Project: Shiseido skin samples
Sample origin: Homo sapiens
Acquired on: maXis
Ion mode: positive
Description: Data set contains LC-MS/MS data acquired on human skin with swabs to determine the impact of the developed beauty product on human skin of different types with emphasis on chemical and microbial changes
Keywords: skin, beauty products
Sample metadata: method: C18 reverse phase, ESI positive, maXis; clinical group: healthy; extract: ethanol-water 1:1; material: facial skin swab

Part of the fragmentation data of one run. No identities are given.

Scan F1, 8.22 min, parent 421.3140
strong (>30%): 245.844 184.886 153.092 192.994 140.033 406.294 296.856 174.996 362.852

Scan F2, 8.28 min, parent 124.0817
strong (>30%): 124.087
medium (5-30%): 123.091
weak (<5%): 124.043 124.141

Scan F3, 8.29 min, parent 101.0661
strong (>30%): 101.069

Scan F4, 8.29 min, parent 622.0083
strong (>30%): 309.272 117.089 274.936 90.057 620.457 575.494 589.842 331.950 245.930 619.414 539.224 273.201 455.980 373.955 463.276 598.774 311.940 245.089 541.399 185.885 291.162 256.876 115.074 393.972 452.267 365.218 556.644 175.131

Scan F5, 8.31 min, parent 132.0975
strong (>30%): 86.093 119.967
medium (5-30%): 112.091 108.091

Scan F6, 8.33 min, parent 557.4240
strong (>30%): 463.397 414.271 387.331 501.318 166.092 302.149 143.107 529.824 415.277 554.380 322.810 463.449
medium (5-30%): 367.312 317.003 148.081 555.397 555.428 164.040 550.053 498.787 554.983 455.358 308.215 551.388 492.676 390.124

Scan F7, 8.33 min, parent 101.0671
strong (>30%): 101.071 101.122
medium (5-30%): 101.099

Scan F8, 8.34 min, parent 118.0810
strong (>30%): 118.085
medium (5-30%): 106.516

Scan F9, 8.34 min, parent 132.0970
strong (>30%): 132.101 86.105 90.980 115.960

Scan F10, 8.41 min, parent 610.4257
strong (>30%): 157.123 529.404 233.179 175.134 309.280 407.301 531.422 117.094 294.216 291.215 530.412 115.079
medium (5-30%): 215.167 100.083 239.088 157.151 312.299 595.405 234.171 142.935 444.713 471.236 223.152 176.134 372.704 445.075 598.353 116.075

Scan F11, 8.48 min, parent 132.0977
strong (>30%): 132.101 111.021 115.968 106.011 117.962
medium (5-30%): 120.962 86.096 100.137

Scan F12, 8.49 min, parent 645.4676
strong (>30%): 157.127 643.469 473.369 254.137 99.082 190.903 103.073
medium (5-30%): 307.685 435.241 117.090 587.054 544.390 168.920 426.719 601.532 356.188 283.270 318.848 347.232 428.293 461.282 394.309 213.077 331.257 195.142 465.340 133.090 309.205

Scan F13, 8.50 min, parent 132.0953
strong (>30%): 111.016 126.967 115.961 86.095 117.946
medium (5-30%): 100.007

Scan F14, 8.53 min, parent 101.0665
strong (>30%): 101.070
weak (<5%): 96.428

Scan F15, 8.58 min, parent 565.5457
strong (>30%): 310.313 282.280 327.336
medium (5-30%): 299.316 309.326 311.315 99.077 357.243 113.093 300.308 500.793 541.671 281.293 284.289 207.135 562.427 563.448 452.755 309.780 342.769 434.732 535.297 508.690 161.057 162.908 419.218 563.923 308.877

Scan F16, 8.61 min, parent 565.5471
strong (>30%): 310.308 282.278
medium (5-30%): 311.315 299.306 281.289 309.327 300.309 328.340 226.954 285.823 111.113 550.472 232.162 429.311 549.474 327.341 301.307 399.736 177.018 283.183 365.137 184.893 351.112 283.283 563.407 183.096 407.308
weak (<5%): 514.681

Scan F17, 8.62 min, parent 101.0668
strong (>30%): 101.070
weak (<5%): 95.975

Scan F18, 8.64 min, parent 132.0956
strong (>30%): 132.099
medium (5-30%): 111.018 86.108
weak (<5%): 86.094

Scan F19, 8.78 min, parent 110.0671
strong (>30%): 92.046 108.516

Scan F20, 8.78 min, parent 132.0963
strong (>30%): 86.096 132.100
medium (5-30%): 120.028 87.092

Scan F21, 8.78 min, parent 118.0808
strong (>30%): 118.085
medium (5-30%): 118.049 117.127
weak (<5%): 118.275

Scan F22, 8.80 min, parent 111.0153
strong (>30%): 88.006 109.015

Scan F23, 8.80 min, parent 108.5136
strong (>30%): 100.012 98.960
medium (5-30%): 92.542

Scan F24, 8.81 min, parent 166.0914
strong (>30%): 149.069 124.086 148.087

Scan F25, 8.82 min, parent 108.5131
strong (>30%): 88.001

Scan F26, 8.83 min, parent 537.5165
strong (>30%): 282.278 299.306
medium (5-30%): 281.291 233.001 254.247 534.843 535.447 481.193
weak (<5%): 284.284 445.333 200.123 330.831 368.771 477.301 283.287 477.130 285.282 301.321 499.266 310.318 394.836 290.077 300.298 421.226 247.891 280.909 469.103 301.837

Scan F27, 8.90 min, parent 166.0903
strong (>30%): 120.075 138.102
medium (5-30%): 115.529

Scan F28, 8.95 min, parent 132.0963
strong (>30%): 86.095 98.957

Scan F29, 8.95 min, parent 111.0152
strong (>30%): 97.007 89.000 106.016

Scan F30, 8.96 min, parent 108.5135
strong (>30%): 99.513
